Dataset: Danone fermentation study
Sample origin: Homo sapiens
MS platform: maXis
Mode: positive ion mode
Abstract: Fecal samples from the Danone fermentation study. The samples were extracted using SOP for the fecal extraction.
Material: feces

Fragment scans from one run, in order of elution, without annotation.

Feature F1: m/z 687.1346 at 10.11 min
[687.1375,100];
[685.4816,15];
[685.4365,45];
[685.1489,16];
[684.8107,15];
[668.1277,19];
[667.7885,28];
[667.4548,31];
[447.2857,8];
[387.2333,7]

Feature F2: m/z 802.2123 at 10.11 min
[802.2079,100];
[800.5482,27];
[799.5933,25];
[787.5281,12];
[784.1968,11];
[783.8684,17];
[783.5374,18];
[639.4994,12];
[101.0930,10];
[87.0424,25]

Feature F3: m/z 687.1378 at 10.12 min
[687.1382,100];
[685.4366,25];
[685.1545,8];
[684.8153,9];
[679.4698,6];
[668.1303,9];
[667.7989,14];
[667.4546,16];
[247.8313,7];
[87.0444,10]

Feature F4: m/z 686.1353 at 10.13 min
[686.1363,100];
[684.4714,16];
[667.7943,18];
[667.4576,20];
[505.3412,12];
[467.3112,11];
[447.2863,14];
[215.1456,11];
[117.0905,14];
[81.0301,18]

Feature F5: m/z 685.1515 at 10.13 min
[685.1567,100];
[679.8109,61];
[667.7961,100];
[621.4183,74];
[525.3487,66];
[524.8326,54];
[365.1351,65];
[363.9168,73];
[305.8711,74];
[186.1238,54]

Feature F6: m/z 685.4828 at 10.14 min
[679.4583,99];
[667.7974,100];
[667.4562,73];
[563.3700,62];
[389.2639,59];
[247.8317,57];
[175.1320,89];
[117.0903,76];
[99.0807,72];
[81.0321,68]

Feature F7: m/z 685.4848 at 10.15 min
[685.4824,100];
[679.4486,37];
[447.2917,56];
[325.2225,30];
[273.1895,36];
[267.1843,54];
[233.1731,41];
[175.1324,30];
[117.0893,47];
[87.0436,34]

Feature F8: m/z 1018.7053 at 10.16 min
[1018.7036,100];
[1016.7203,16];
[1016.2298,16];
[1015.7195,9];
[1015.2349,5];
[990.6888,3];
[989.6884,3];
[621.4197,4];
[447.2898,4];
[87.0437,3]

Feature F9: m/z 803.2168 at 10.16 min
[803.2168,100];
[801.5584,16];
[801.2325,18];
[800.8890,20];
[800.5556,30];
[799.5636,8];
[783.8743,7];
[583.3874,6];
[409.2621,8];
[87.0452,12]

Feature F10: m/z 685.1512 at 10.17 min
[685.1506,100];
[679.4634,61];
[305.8763,44];
[247.8297,50];
[244.1603,39];
[215.1492,46];
[186.1249,38];
[117.0896,69];
[99.0813,56];
[87.0427,51]

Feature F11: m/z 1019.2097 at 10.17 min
[1019.2097,100];
[1017.6920,47];
[1017.5485,4];
[1017.2341,10];
[1016.7341,15];
[1016.2292,19];
[1015.7061,9];
[1015.2100,11];
[853.5742,4];
[795.5464,4]

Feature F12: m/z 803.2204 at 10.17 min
[803.2211,100];
[801.5658,22];
[801.2272,21];
[800.8915,11];
[800.5577,19];
[799.6248,7];
[783.8833,7];
[409.2698,6];
[99.0816,6];
[81.0303,6]

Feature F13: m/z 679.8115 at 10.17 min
[677.7895,6];
[677.4525,14];
[677.1233,17];
[676.7870,14];
[409.2673,7];
[366.1396,21];
[365.1360,100];
[338.1064,8];
[337.1039,46];
[247.8308,5]

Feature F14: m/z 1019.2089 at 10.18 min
[1019.2065,100];
[1017.6883,43];
[1017.5879,3];
[1017.2288,12];
[1016.7314,16];
[1016.2175,13];
[1015.7119,8];
[1015.2038,6];
[679.4572,3];
[87.0431,5]

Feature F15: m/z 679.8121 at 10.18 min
[677.7919,5];
[677.4490,11];
[677.4179,12];
[677.1193,12];
[676.7880,10];
[366.1376,25];
[365.1341,100];
[338.1053,12];
[337.1041,51];
[117.0911,7]

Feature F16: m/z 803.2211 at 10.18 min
[803.2156,100];
[801.5717,21];
[801.2260,23];
[800.8851,24];
[800.5557,25];
[799.5657,8];
[783.8656,8];
[117.0926,6];
[99.0782,7];
[87.0435,10]

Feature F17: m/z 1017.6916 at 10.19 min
[1017.6852,100];
[1015.7033,10];
[1015.1971,12];
[1014.2587,8];
[853.5873,9];
[737.5022,10];
[563.3712,7];
[505.3408,8];
[117.0898,10];
[87.0421,8]

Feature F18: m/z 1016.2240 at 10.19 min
[1016.2188,100];
[995.1689,19];
[969.6713,27];
[911.6276,22];
[853.5759,23];
[795.5399,33];
[737.4947,26];
[563.3658,22];
[117.0896,32];
[87.0448,51]

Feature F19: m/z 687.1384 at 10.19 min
[687.1381,100];
[685.4905,6];
[685.4396,5];
[685.1522,5];
[679.4630,3];
[505.3340,3];
[325.2156,3];
[305.8718,3];
[117.0917,4];
[99.0798,3]

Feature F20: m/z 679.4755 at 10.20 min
[677.4506,14];
[677.4149,14];
[677.1238,20];
[676.7916,13];
[438.2881,6];
[366.1398,23];
[365.1370,100];
[338.1115,15];
[337.1045,42];
[117.0902,6]

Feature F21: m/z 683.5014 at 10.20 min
[679.4609,59];
[621.4235,69];
[467.3116,54];
[447.2929,68];
[409.2670,54];
[389.2528,59];
[366.1389,100];
[365.1364,95];
[338.1080,69];
[117.0914,63]

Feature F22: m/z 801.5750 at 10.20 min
[801.5693,100];
[799.6340,51];
[799.5706,66];
[799.2440,38];
[737.5071,54];
[679.4566,34];
[621.4178,37];
[583.3939,39];
[447.3100,34];
[438.2832,39]

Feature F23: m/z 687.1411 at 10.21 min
[687.1413,100];
[685.4850,7];
[685.1538,5];
[679.4694,4];
[447.2964,3];
[186.1257,3];
[175.1326,3];
[117.0910,2];
[87.0443,3];
[81.0310,2]

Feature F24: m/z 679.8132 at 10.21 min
[677.4559,11];
[677.4128,17];
[677.1222,12];
[621.4205,9];
[447.2953,8];
[366.1404,19];
[365.1370,100];
[338.1105,10];
[337.1054,53];
[117.0901,8]

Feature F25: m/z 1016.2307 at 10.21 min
[1016.2316,100];
[1013.7484,21];
[994.6750,29];
[911.6372,24];
[853.5917,42];
[737.5010,30];
[679.4703,26];
[563.3813,39];
[505.3347,21];
[117.0893,21]

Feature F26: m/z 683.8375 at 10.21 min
[679.4709,100];
[563.3816,65];
[505.3351,58];
[447.2950,68];
[438.2905,69];
[409.2716,72];
[389.2552,78];
[366.1418,84];
[305.8737,56];
[117.0903,82]

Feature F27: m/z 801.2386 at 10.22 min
[801.2394,100];
[799.5839,55];
[669.4451,20];
[622.4327,19];
[447.2950,18];
[438.3068,21];
[389.2537,18];
[364.2539,21];
[233.1790,22];
[81.0310,18]

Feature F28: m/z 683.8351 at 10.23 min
[679.4651,100];
[621.4194,52];
[563.3778,53];
[505.3345,54];
[447.2945,75];
[409.2691,49];
[389.2527,60];
[366.1404,60];
[117.0910,65];
[99.0803,54]

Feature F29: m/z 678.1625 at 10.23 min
[496.3317,7];
[447.2971,8];
[438.2948,7];
[366.1388,13];
[365.1366,100];
[338.1091,9];
[337.1053,53];
[247.8307,8];
[175.1319,7];
[117.0903,9]

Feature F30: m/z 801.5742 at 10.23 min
[799.9179,80];
[798.9003,55];
[795.5510,78];
[687.1412,56];
[505.3400,73];
[467.3134,88];
[447.2991,100];
[101.0713,55];
[99.0848,61];
[87.0436,68]

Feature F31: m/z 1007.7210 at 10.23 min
[1005.1879,52];
[1004.6782,45];
[1004.1915,86];
[1003.6895,100];
[679.4620,37];
[331.2302,33];
[273.1844,31];
[117.0915,39];
[99.0801,35];
[87.0455,43]

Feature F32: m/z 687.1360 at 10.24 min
[687.1366,100];
[685.4351,33];
[685.1469,6];
[684.8062,2];
[679.4608,4];
[409.2674,2];
[267.1772,3];
[247.8299,2];
[215.1455,2];
[117.0900,3]

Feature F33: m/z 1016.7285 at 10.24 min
[1016.7316,100];
[1015.2039,37];
[911.6205,24];
[853.5721,30];
[795.5435,26];
[679.4622,30];
[563.3759,23];
[447.2905,23];
[117.0908,24];
[87.0433,36]

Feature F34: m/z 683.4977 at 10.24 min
[679.4624,100];
[663.4548,85];
[621.4147,83];
[563.3732,60];
[505.3326,63];
[447.2917,74];
[438.2897,74];
[365.1362,64];
[267.1758,82];
[117.0904,73]

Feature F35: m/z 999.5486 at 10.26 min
[686.4349,7];
[685.4330,19];
[338.1061,20];
[337.1035,100]

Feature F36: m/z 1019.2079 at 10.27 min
[1019.2055,100];
[1017.6818,16];
[1017.2288,7];
[1016.7303,13];
[1016.2272,10];
[1015.7036,3];
[795.5438,2];
[737.4971,2];
[679.4569,2];
[621.4160,3]

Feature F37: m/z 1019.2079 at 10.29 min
[1019.2076,100];
[1017.6802,13];
[1017.2336,7];
[1016.7259,10];
[1016.2252,9];
[1015.6923,2];
[911.6241,2];
[853.5840,3];
[679.4594,2];
[621.4175,3]

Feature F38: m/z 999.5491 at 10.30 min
[686.4379,7];
[685.4366,18];
[338.1053,20];
[337.1043,100]

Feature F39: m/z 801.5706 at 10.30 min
[801.5721,100];
[799.5785,25];
[795.5407,38];
[505.3378,24];
[496.3304,21];
[467.3025,32];
[447.2956,24];
[438.2874,23];
[175.1337,21];
[87.0442,20]

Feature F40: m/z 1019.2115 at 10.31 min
[1019.2107,100];
[1017.6844,10];
[1017.2337,9];
[1016.7342,15];
[1016.2300,13];
[1015.7086,2];
[853.5850,2];
[795.5427,2];
[737.5033,2];
[679.4618,2]

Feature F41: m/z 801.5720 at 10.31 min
[801.5707,100];
[799.9146,23];
[795.5513,33];
[621.4189,25];
[496.3304,28];
[409.2676,26];
[175.1328,26];
[115.0761,29];
[99.0809,24];
[87.0452,26]

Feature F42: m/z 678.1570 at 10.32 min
[663.4551,29];
[551.3297,16];
[495.2680,17];
[447.2923,14];
[438.2901,17];
[366.1389,17];
[365.1368,100];
[337.1057,48];
[247.8286,24];
[117.0901,16]

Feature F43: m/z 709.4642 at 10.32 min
[706.8187,10];
[706.4841,21];
[706.1444,26];
[705.8101,16];
[687.8049,18];
[687.4713,47];
[687.1417,76];
[686.8035,66];
[366.1415,31];
[365.1369,100]

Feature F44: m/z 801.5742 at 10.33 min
[801.5688,100];
[799.9156,15];
[799.5940,16];
[795.5469,24];
[679.4548,15];
[525.3497,18];
[496.3298,22];
[467.3046,15];
[117.0913,19];
[87.0441,16]

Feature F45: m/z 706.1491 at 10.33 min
[706.1489,35];
[704.4779,8];
[704.1610,10];
[703.8398,7];
[687.8048,10];
[687.4699,28];
[687.1393,57];
[686.8029,54];
[366.1401,31];
[365.1362,100]

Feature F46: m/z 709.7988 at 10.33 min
[706.8235,27];
[706.4840,26];
[706.1447,20];
[688.1438,11];
[687.8080,33];
[687.4708,50];
[687.1382,65];
[686.8001,54];
[366.1407,20];
[365.1351,100]

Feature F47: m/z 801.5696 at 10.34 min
[801.5729,100];
[796.5522,23];
[795.5468,32];
[738.5054,14];
[737.5007,19];
[679.4650,15];
[583.3949,21];
[467.3069,17];
[267.1787,14];
[87.0442,15]

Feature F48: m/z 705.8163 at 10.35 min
[705.8176,44];
[703.8259,6];
[687.7966,7];
[687.4786,29];
[687.1409,43];
[686.8013,43];
[366.1397,15];
[365.1364,100];
[157.1231,6];
[87.0455,7]

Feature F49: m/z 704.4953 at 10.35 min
[702.8486,6];
[702.5569,6];
[700.9766,7];
[687.4709,18];
[687.1429,15];
[686.8052,34];
[366.1378,21];
[365.1359,100];
[337.1073,8];
[87.0487,6]

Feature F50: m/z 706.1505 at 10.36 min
[706.1506,61];
[704.4794,15];
[704.1534,6];
[703.8276,7];
[687.4742,20];
[687.1403,50];
[686.8085,35];
[366.1389,18];
[365.1364,100];
[81.0310,6]

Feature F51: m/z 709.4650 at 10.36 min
[706.8176,18];
[706.4846,60];
[706.1493,51];
[705.8136,38];
[687.8063,18];
[687.4758,28];
[687.1371,34];
[686.8115,41];
[366.1412,17];
[365.1354,100]

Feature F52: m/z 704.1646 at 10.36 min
[702.5276,7];
[701.5268,7];
[687.1430,15];
[686.8047,19];
[417.2539,6];
[389.2263,6];
[366.1420,13];
[365.1366,100];
[159.1367,5];
[117.0884,6]

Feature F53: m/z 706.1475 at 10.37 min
[706.1484,85];
[704.4802,11];
[704.1544,8];
[703.8248,9];
[687.4759,18];
[687.1372,37];
[686.8060,37];
[447.2965,5];
[366.1426,24];
[365.1370,100]

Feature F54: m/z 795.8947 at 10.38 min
[793.4885,100];
[679.4625,42];
[563.3801,43];
[496.8394,50];
[496.3313,44];
[467.3143,59];
[438.2879,55];
[305.8740,45];
[267.1795,41];
[117.0904,55]

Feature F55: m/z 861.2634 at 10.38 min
[861.2693,100];
[859.6017,23];
[859.2762,10];
[858.6755,23];
[857.6703,34];
[803.9053,14];
[803.5562,30];
[803.2191,22];
[802.8963,30];
[447.2959,12]

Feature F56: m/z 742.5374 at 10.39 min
[742.5392,100];
[739.8179,12];
[739.5051,7];
[687.8031,13];
[687.4800,35];
[687.1328,52];
[686.8046,47];
[461.2852,17];
[460.2787,37];
[337.1046,6]

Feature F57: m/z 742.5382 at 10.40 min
[742.5387,100];
[739.5045,7];
[688.1417,9];
[687.8091,9];
[687.4786,17];
[687.1404,34];
[686.8003,23];
[461.2792,8];
[460.2821,30];
[457.2884,5]

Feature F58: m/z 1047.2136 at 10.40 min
[1047.2118,100];
[1045.2318,19];
[1044.7365,18];
[1044.2352,11];
[1024.2020,5];
[1019.2101,12];
[1018.7176,17];
[742.5449,5];
[87.0443,8];
[81.0315,5]

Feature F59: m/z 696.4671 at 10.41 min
[696.4733,100];
[694.8187,19];
[694.5722,29];
[694.4721,13];
[693.5586,23];
[467.3057,13];
[417.3154,14];
[416.3089,24];
[315.2081,14];
[117.0919,17]

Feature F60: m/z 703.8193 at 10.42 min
[703.8237,34];
[700.4921,12];
[621.4163,10];
[438.2897,10];
[409.2714,14];
[366.1424,14];
[365.1376,100];
[117.0905,17];
[87.0427,15];
[81.0318,10]
